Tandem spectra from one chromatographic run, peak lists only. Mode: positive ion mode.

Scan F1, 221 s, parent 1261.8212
104.1067 : 511
105.1094 : 48
184.0726 : 85
459.2480 : 277
460.2604 : 34
478.3279 : 35
496.3385 : 197
497.3444 : 54
510.3567 : 99
511.3611 : 37
518.3207 : 1000
519.3251 : 331
520.3233 : 64
599.4407 : 33
992.6785 : 32
1010.6443 : 90
1011.1506 : 66
1013.6507 : 321
1014.6575 : 210
1015.6552 : 74
1258.3044 : 30

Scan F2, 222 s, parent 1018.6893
104.1061 : 278
105.1086 : 38
184.0735 : 1000
185.0750 : 162
186.0790 : 30
459.2466 : 149
460.2524 : 94
478.3296 : 69
496.3383 : 594
497.3408 : 232
498.3465 : 41
518.3198 : 267
519.3239 : 267
520.3253 : 113
522.3550 : 337
523.3607 : 132
1015.6509 : 48
1018.6875 : 84

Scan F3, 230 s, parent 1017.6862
104.1055 : 470
181.0243 : 86
184.0733 : 702
185.0774 : 219
186.0747 : 93
199.1395 : 84
258.1095 : 181
344.1959 : 82
438.2979 : 97
459.2430 : 99
478.3254 : 163
485.2556 : 143
496.3374 : 1000
497.3385 : 386
498.3440 : 99
502.3143 : 135
503.3260 : 86
506.3570 : 143
510.3548 : 119
518.3143 : 212
519.3273 : 110
520.4797 : 104
522.3555 : 929
523.3527 : 298
524.3627 : 88
532.3455 : 82
544.3323 : 172
1017.6878 : 274

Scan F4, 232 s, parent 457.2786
121.0978 : 63
124.1230 : 82
147.1144 : 59
151.0300 : 59
157.0642 : 70
173.1324 : 59
177.1602 : 67
191.1781 : 61
201.1327 : 63
201.1680 : 53
227.9557 : 67
263.0832 : 65
313.1990 : 61
322.2574 : 63
356.0860 : 57
414.9626 : 61
417.2355 : 106
457.2782 : 1000

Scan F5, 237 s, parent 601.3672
49.0453 : 57
81.0726 : 70
110.0333 : 57
116.9937 : 90
124.1098 : 55
142.0219 : 70
151.1488 : 67
155.0115 : 285
162.9972 : 99
173.0218 : 89
184.0742 : 57
199.0223 : 323
217.0300 : 192
243.0225 : 56
261.0398 : 95
264.2830 : 63
267.2176 : 57
267.2685 : 67
317.0540 : 67
335.0772 : 102
341.3058 : 1000
342.3073 : 244
370.3525 : 57
391.2602 : 66
425.2660 : 62
425.3361 : 169
426.2918 : 55
601.3619 : 79

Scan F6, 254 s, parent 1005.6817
104.1065 : 87
107.0870 : 31
124.9993 : 31
146.9925 : 37
184.0733 : 980
185.0794 : 54
308.2601 : 36
341.3021 : 115
342.3144 : 36
464.3105 : 37
465.2318 : 52
482.3186 : 45
487.2859 : 45
504.3002 : 48
506.3569 : 101
524.3706 : 1000
525.3747 : 352
526.2889 : 111
526.3696 : 35
527.2996 : 37
546.3005 : 37
546.3548 : 34
547.3492 : 44
898.4675 : 34
940.4980 : 42

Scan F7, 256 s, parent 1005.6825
104.1071 : 179
184.0739 : 707
185.0759 : 54
203.0648 : 30
341.2574 : 39
341.3065 : 85
462.2599 : 38
464.3097 : 57
465.2390 : 41
487.2796 : 36
506.3636 : 47
506.4972 : 34
507.3599 : 57
520.5298 : 34
524.3701 : 1000
524.5173 : 35
525.2242 : 32
525.3722 : 317
526.2863 : 77
526.3755 : 120
527.2870 : 75
527.3685 : 50
546.3568 : 103
547.3593 : 42

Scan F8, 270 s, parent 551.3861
86.0982 : 31
104.1062 : 236
124.9976 : 54
184.0727 : 1000
185.0758 : 96
532.3755 : 33
551.3923 : 41

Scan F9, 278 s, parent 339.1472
115.0525 : 61
121.1008 : 53
129.0715 : 41
145.0254 : 49
145.0662 : 46
151.0705 : 41
167.0712 : 105
168.0791 : 107
169.0882 : 199
181.0761 : 81
183.0923 : 93
185.8848 : 43
186.0939 : 41
217.0904 : 60
219.1086 : 43
229.0610 : 43
232.0770 : 57
239.1976 : 43
246.0920 : 187
247.0990 : 175
262.1157 : 43
263.1221 : 63
296.1537 : 41
297.1447 : 42
311.1541 : 112
323.1187 : 42
325.1381 : 46
339.1491 : 1000

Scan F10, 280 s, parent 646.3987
86.0945 : 50
165.0896 : 45
178.0946 : 37
184.0822 : 46
199.0167 : 114
207.1001 : 37
217.0237 : 38
217.0669 : 39
245.9806 : 38
276.2677 : 45
286.9947 : 41
291.1897 : 41
325.2745 : 42
333.1766 : 42
364.9998 : 37
368.7981 : 40
416.7131 : 37
448.9478 : 41
452.3170 : 38
468.3398 : 60
469.2821 : 55
469.3624 : 1000
470.3667 : 285
471.3727 : 60
526.2750 : 49
531.2727 : 37
628.3840 : 38
646.3948 : 95

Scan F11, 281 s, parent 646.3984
137.0424 : 78
173.1309 : 73
181.0085 : 71
183.1204 : 69
184.0736 : 303
199.0216 : 296
204.1362 : 71
217.0230 : 69
245.0353 : 73
272.1328 : 94
286.9307 : 71
293.2084 : 69
299.1992 : 80
321.9074 : 92
327.9631 : 92
334.2302 : 80
340.3207 : 71
347.2436 : 85
349.1759 : 71
375.1384 : 73
376.1689 : 71
469.3644 : 1000
470.3652 : 502
471.3695 : 193
472.3809 : 85
627.3880 : 78
644.5870 : 101
646.4042 : 126

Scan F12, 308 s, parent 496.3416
86.0982 : 219
99.0740 : 77
104.1082 : 299
123.1157 : 82
124.0188 : 72
124.9995 : 135
132.9907 : 77
134.1022 : 84
135.1169 : 72
139.9977 : 87
140.0637 : 80
155.0093 : 77
170.1098 : 72
184.0736 : 1000
185.0594 : 89
185.0813 : 193
188.0303 : 77
201.1568 : 75
258.1118 : 60
313.2647 : 120
322.3444 : 214
323.3166 : 53
323.3505 : 159
324.3603 : 53
340.3533 : 116
438.0027 : 89
496.3412 : 84

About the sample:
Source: Mus musculus
Mass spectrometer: impact
Material: feces
Genotype: ApoE knockout
Title: ApoE-Knockout Mice Hypoxia Antibiotics
